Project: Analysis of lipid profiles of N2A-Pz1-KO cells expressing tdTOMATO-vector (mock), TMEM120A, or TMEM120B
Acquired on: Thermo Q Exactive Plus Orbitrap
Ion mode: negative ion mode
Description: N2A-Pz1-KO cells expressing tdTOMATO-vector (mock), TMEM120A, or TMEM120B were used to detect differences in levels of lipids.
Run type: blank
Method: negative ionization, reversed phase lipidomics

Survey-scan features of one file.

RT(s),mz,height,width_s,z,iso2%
1083,266.9628,2.0e4,10,-,-
1083,295.2276,1.7e4,5,-,-
1083,432.0128,2.9e4,22,-,-
1083,359.1838,2.6e4,98,-,-
1083,422.2062,1.8e4,8,-,-
1083,503.2055,1.7e4,13,-,-
1084,209.0795,2.6e4,24,-,-
1084,343.9974,2.3e4,4,-,-
1084,532.0477,1.8e4,10,-,-
1084,283.1552,1.8e4,17,-,-
1084,283.2278,1.7e4,5,-,-
1085,239.1289,7.9e4,4,-,-
1085,529.2589,2.3e4,6,-,-
1085,289.0134,2.2e4,43,-,-
1086,400.2548,3.1e4,23,-,-
1086,223.1339,2.4e4,34,-,-
1086,241.9840,2.0e4,10,-,-
1086,309.2046,1.8e4,5,-,-
1086,402.9497,3.5e4,30,-,-
1086,429.8768,2.2e4,39,-,-
1086,316.8897,2.1e4,7,-,-
1086,319.8641,2.0e4,20,-,-
1086,346.8830,2.0e4,4,-,-
1086,432.9898,1.9e4,16,-,-
1086,510.2890,1.8e4,11,-,-
1086,343.1759,1.8e4,14,-,-
1087,407.2831,1.8e4,18,-,-
1087,322.8387,2.6e4,88,-,-
1087,775.6149,1.8e4,6,-,-
1088,287.0396,1.7e4,6,-,-
1088,239.0955,5.6e4,10,-,-
1088,489.9871,2.0e4,10,-,-
1089,318.9741,2.3e4,47,-,-
1089,694.9578,1.9e4,15,-,-
1090,343.9085,3.5e4,6,-,-
1090,231.1237,1.7e4,18,-,-
1090,626.8917,2.4e4,12,-,-
1091,432.0499,2.1e4,34,-,-
1091,321.2103,1.9e4,32,-,-
1091,239.1288,6.4e4,4,-,-
1091,259.9085,1.9e4,9,-,-
1091,583.2448,1.8e4,5,-,-
1092,344.0915,7.2e4,174,-,-
1092,596.0347,2.6e4,36,-,-
1092,259.1186,2.0e4,7,-,-
1092,411.3476,1.7e4,5,-,-
1092,423.9147,2.8e4,20,-,-
1092,405.9243,2.1e4,38,-,-
1092,309.2046,2.0e4,16,-,-
1092,394.9757,1.8e4,5,-,-
1093,403.2640,4.5e4,22,-,-
1093,410.9815,1.7e4,9,-,-
1093,239.1289,6.5e4,4,-,-
1093,213.0768,2.3e4,8,-,-
1093,257.0042,2.3e4,13,-,-
1093,303.1448,2.0e4,3,-,-
1093,431.8739,1.7e4,6,-,-
1094,213.0152,2.6e4,12,-,-
1094,285.9500,2.1e4,35,-,-
1094,433.0447,1.9e4,11,-,-
1094,229.1808,2.2e4,5,-,-
1094,344.1271,2.1e4,21,-,-
1094,257.9473,2.0e4,8,-,-
1094,235.9791,2.0e4,26,-,-
1094,266.9628,1.8e4,9,-,-
1094,221.8524,1.7e4,7,-,-
1095,313.1644,5.0e4,43,-,-
1095,464.9790,2.4e4,39,-,-
1095,319.8641,2.1e4,5,-,-
1095,293.0284,2.0e4,10,-,-
1095,384.9970,1.7e4,16,-,-
1096,510.2890,2.2e4,3,-,-
1096,269.0882,2.8e4,13,-,-
1096,554.0067,2.8e4,27,-,-
1096,286.0031,2.0e4,6,-,-
1097,491.0696,2.4e4,19,-,-
1097,229.1080,2.0e4,17,-,-
1097,212.9884,1.9e4,7,-,-
1097,315.1811,1.9e4,12,-,-
1097,264.0301,1.8e4,15,-,-
1097,214.1449,2.5e4,47,-,-
1097,253.1445,2.3e4,11,-,-
1097,685.9344,2.0e4,3,-,-
1097,236.9467,1.8e4,16,-,-
1097,548.9126,1.7e4,6,-,-
1098,389.2695,2.3e4,89,-,-
1098,426.0005,1.8e4,15,-,-
1098,239.1289,7.3e4,3,-,-
1098,239.0955,5.3e4,8,-,-
1098,323.0067,3.9e4,76,-,-
1098,407.0068,2.1e4,31,-,-
1098,327.2539,1.8e4,3,-,-
1098,301.2172,1.7e4,7,-,-
1099,708.8959,1.8e4,6,-,-
1100,418.3253,2.3e4,49,-,-
1100,299.1489,2.2e4,60,-,-
1100,320.9015,2.2e4,75,-,-
1100,512.0605,1.8e4,7,-,-
1100,303.9725,1.7e4,5,-,-
1101,313.0611,2.1e4,54,-,-
1101,214.1893,2.0e4,4,-,-
1101,464.8501,1.8e4,11,-,-
1101,287.1498,1.8e4,9,-,-
1102,429.1539,2.7e4,43,-,-
1102,301.0095,2.2e4,32,-,-
1102,443.1993,1.9e4,16,-,-
1102,227.0925,1.9e4,54,-,-
1102,470.0324,1.8e4,5,-,-
1102,253.1445,2.9e4,5,-,-
1102,788.9770,2.9e4,23,-,-
1102,264.1605,2.5e4,80,-,-
1103,239.1289,5.9e4,6,-,-
1103,322.9814,2.4e4,37,-,-
1103,583.2450,2.3e4,8,-,-
1103,611.2765,1.7e4,4,-,-
1103,591.2887,2.8e4,54,-,-
1103,286.9275,2.0e4,12,-,-
1103,508.9972,1.8e4,10,-,-
1104,341.2695,2.4e4,93,-,-
1104,432.0500,2.3e4,17,-,-
1104,368.3613,1.8e4,4,-,-
1104,348.0544,6.8e4,268,-,-
1104,259.1186,1.9e4,7,-,-
1105,341.9115,4.1e4,67,-,-
1105,397.1585,2.1e4,11,-,-
1105,293.0284,2.0e4,9,-,-
1105,654.8866,2.0e4,6,-,-
1105,235.0404,2.5e4,23,-,-
1105,489.9872,1.8e4,11,-,-
1106,317.8671,2.8e4,14,-,-
1106,665.3543,2.0e4,4,-,-
1106,316.0594,2.0e4,12,-,-
1106,420.9401,2.8e4,84,-,-
1106,263.9497,2.4e4,36,-,-
1106,253.1445,2.1e4,5,-,-
1106,344.1274,2.0e4,8,-,-
1106,261.0026,1.9e4,35,-,-
1106,627.9480,1.8e4,5,-,-
1107,591.9778,2.8e4,5,-,-
1107,432.9897,2.2e4,29,-,-
1107,346.8831,2.0e4,7,-,-
1107,517.0287,2.1e4,18,-,-
1107,343.1760,1.7e4,10,-,-
1107,775.6149,1.7e4,6,-,-
1108,216.9558,2.6e4,76,-,-
1108,365.2364,2.4e4,38,-,-
1108,482.2579,2.2e4,30,-,-
1108,202.9398,3.8e4,26,-,-
1108,269.1758,2.1e4,6,-,-
1108,328.9785,1.9e4,23,-,-
1108,675.0650,1.8e4,17,-,-
1108,229.1081,1.8e4,5,-,-
1109,260.9993,2.3e4,71,-,-
1109,363.2515,3.1e4,34,-,-
1109,284.0294,1.9e4,21,-,-
1109,257.0043,1.9e4,8,-,-
1109,363.9848,1.7e4,5,-,-
1110,625.9174,2.1e4,15,-,-
1110,410.9815,1.8e4,3,-,-
1110,236.9468,1.7e4,2,-,-
1111,289.0135,2.2e4,7,-,-
1111,225.0242,2.0e4,7,-,-
1111,327.2538,2.0e4,5,-,-
1111,487.9271,1.8e4,6,-,-
1111,379.1559,5.4e4,93,-,-
1111,432.0288,5.0e4,201,-,-
1111,239.0955,4.8e4,8,-,-
1111,243.1237,1.7e4,5,-,-
1112,262.9881,4.9e4,70,-,-
1112,285.0830,2.2e4,57,-,-
1112,212.9884,2.0e4,20,-,-
1112,502.2452,1.8e4,3,-,-
1112,544.9657,2.7e4,35,-,-
1112,283.1551,2.2e4,11,-,-
1112,383.0126,2.0e4,5,-,-
1112,283.2279,2.0e4,20,-,-
1112,379.2519,1.9e4,6,-,-
1112,241.0696,1.9e4,9,-,-
1112,407.2832,1.9e4,22,-,-
1113,279.1635,3.2e4,26,-,-
1113,428.2862,2.8e4,126,-,-
1113,314.9784,2.0e4,12,-,-
1113,307.0272,1.8e4,10,-,-
1114,267.1602,2.7e4,95,-,-
1114,253.1446,2.6e4,7,-,-
1114,233.0431,2.1e4,33,-,-
1114,257.9473,1.9e4,7,-,-
1114,548.9128,1.7e4,9,-,-
1114,266.9628,1.7e4,21,-,-
1114,351.2514,4.6e4,11,-,-
1114,319.8641,2.7e4,20,-,-
1114,596.0346,2.6e4,17,-,-
1114,429.8768,2.3e4,23,-,-
1114,243.1964,1.8e4,7,-,-
1114,258.9840,1.8e4,9,-,-
1115,365.1756,3.4e4,14,-,-
1115,285.0263,2.5e4,24,-,-
1115,300.9732,2.2e4,25,-,-
1115,498.1702,1.9e4,25,-,-
1115,221.8523,1.8e4,10,-,-
